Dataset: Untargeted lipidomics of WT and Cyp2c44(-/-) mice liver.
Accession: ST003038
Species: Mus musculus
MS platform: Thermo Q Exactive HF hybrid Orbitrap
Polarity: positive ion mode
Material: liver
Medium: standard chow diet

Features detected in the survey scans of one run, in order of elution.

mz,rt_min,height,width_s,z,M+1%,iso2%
444.3678,5.36,4.3e6,6,1,28,-
966.5191,5.36,3.5e6,14,1,54,21
933.5956,5.36,2.0e6,4,1,55,-
1033.6467,5.36,1.8e6,4,1,60,-
598.3877,5.36,1.4e6,4,-,-,-
696.4804,5.36,1.1e6,4,-,-,-
598.3688,5.36,1.0e6,4,-,-,-
852.6363,5.38,2.3e6,5,1,59,-
1006.6381,5.38,1.6e6,4,-,-,-
480.1561,5.38,1.3e6,5,-,-,-
301.2159,5.38,1.0e6,7,-,-,-
982.6851,5.39,6.3e6,5,1,61,17
1360.8611,5.39,5.7e6,4,1,75,36
313.2732,5.39,3.7e6,6,1,17,-
436.2813,5.39,3.1e6,6,1,31,-
379.3201,5.39,3.0e6,8,1,24,-
512.4147,5.39,1.1e6,4,-,-,-
590.3810,5.41,4.9e6,4,1,30,-
1050.7472,5.41,4.1e6,5,1,62,-
482.3240,5.41,2.8e6,4,1,25,-
476.2728,5.41,1.7e6,7,1,23,-
309.2785,5.41,1.4e6,12,-,-,-
451.8883,5.41,1.2e6,6,-,-,-
456.7151,5.41,1.2e6,4,-,-,-
1001.6567,5.41,1.1e6,5,1,58,-
664.4188,5.41,9.7e5,7,-,-,-
1428.9234,5.41,9.7e5,4,1,92,-
1017.6883,5.42,2.0e6,8,1,54,-
519.3921,5.42,1.7e6,5,-,-,-
644.4094,5.42,1.1e6,5,-,-,-
694.4660,5.42,9.9e5,6,1,43,-
303.2317,5.44,5.9e6,7,1,23,-
560.3112,5.44,3.5e6,4,1,34,-
285.2211,5.44,3.2e6,8,-,-,-
510.3561,5.44,2.0e6,6,1,26,-
522.1275,5.44,1.7e6,6,-,-,-
522.5677,5.44,1.6e6,6,-,-,-
1115.7238,5.44,1.4e6,5,-,-,-
676.4191,5.44,1.3e6,11,1,35,-
530.3229,5.46,2.0e6,4,-,-,-
638.4034,5.46,1.7e6,7,1,35,-
924.4732,5.46,1.4e6,16,1,54,-
1059.6625,5.46,1.2e6,5,-,-,-
286.3103,5.46,1.1e6,12,-,-,-
360.3622,5.46,1.0e6,4,-,-,-
626.3673,5.48,4.7e6,5,1,33,-
324.2897,5.50,6.9e6,4,1,21,-
624.3876,5.50,1.9e6,5,1,28,-
576.3297,5.50,1.4e6,6,1,35,-
424.3634,5.50,1.4e6,4,-,-,-
632.3929,5.51,2.7e6,5,1,35,-
694.4303,5.51,2.5e6,6,1,45,-
470.3832,5.51,1.7e6,9,1,31,-
327.2896,5.51,1.1e6,5,-,-,-
344.3159,5.51,1.0e6,6,-,-,-
440.3727,5.53,3.2e6,5,1,27,-
352.3202,5.53,1.7e6,5,-,-,-
460.2884,5.53,1.5e6,5,-,-,-
652.4191,5.53,1.5e6,8,1,34,-
730.4289,5.53,9.5e5,9,1,47,-
933.5958,5.55,1.9e6,8,1,50,-
598.3864,5.55,1.3e6,4,-,-,-
409.3308,5.55,1.3e6,7,-,-,-
620.3929,5.56,6.5e6,8,1,34,-
420.3103,5.56,2.4e6,4,-,-,-
1438.9080,5.56,2.1e6,4,1,81,-
552.3285,5.56,1.9e6,9,1,28,-
339.2893,5.56,1.8e6,9,1,24,-
508.3391,5.56,1.5e6,5,-,-,-
462.2961,5.56,1.2e6,5,-,-,-
482.9268,5.56,1.1e6,5,-,-,-
540.3654,5.58,9.0e6,5,1,27,6
506.3232,5.58,3.2e6,5,1,31,-
502.2893,5.58,2.4e6,7,1,24,-
395.3520,5.58,1.0e6,9,-,-,-
480.3412,5.60,9.4e6,5,1,28,-
336.3108,5.60,1.2e6,4,1,28,-
486.3779,5.60,1.0e6,17,-,-,-
622.3726,5.62,6.6e6,9,1,34,-
564.3296,5.62,6.1e6,6,1,33,-
608.3923,5.62,6.1e6,5,1,33,-
428.3733,5.62,3.3e6,7,1,29,-
590.3817,5.62,1.4e6,4,1,45,-
356.3522,5.62,1.3e6,7,-,-,-
453.3936,5.62,1.2e6,6,-,-,-
411.3467,5.63,5.5e6,5,1,24,-
636.4244,5.63,4.7e6,8,1,37,-
436.3417,5.63,3.4e6,4,-,-,-
318.1912,5.63,2.6e6,60,-,-,-
652.3829,5.63,1.6e6,6,1,34,-
376.2330,5.63,1.4e6,52,-,-,-
610.3725,5.63,1.4e6,5,-,-,-
433.3295,5.63,1.3e6,6,-,-,-
306.3003,5.63,1.0e6,24,-,-,-
666.3990,5.65,3.4e6,6,1,35,-
624.3880,5.65,2.8e6,6,1,35,-
362.2173,5.65,2.5e6,59,1,20,-
734.4619,5.65,1.4e6,7,1,46,-
323.2947,5.65,1.4e6,7,-,-,-
422.2898,5.65,9.8e5,5,-,-,-
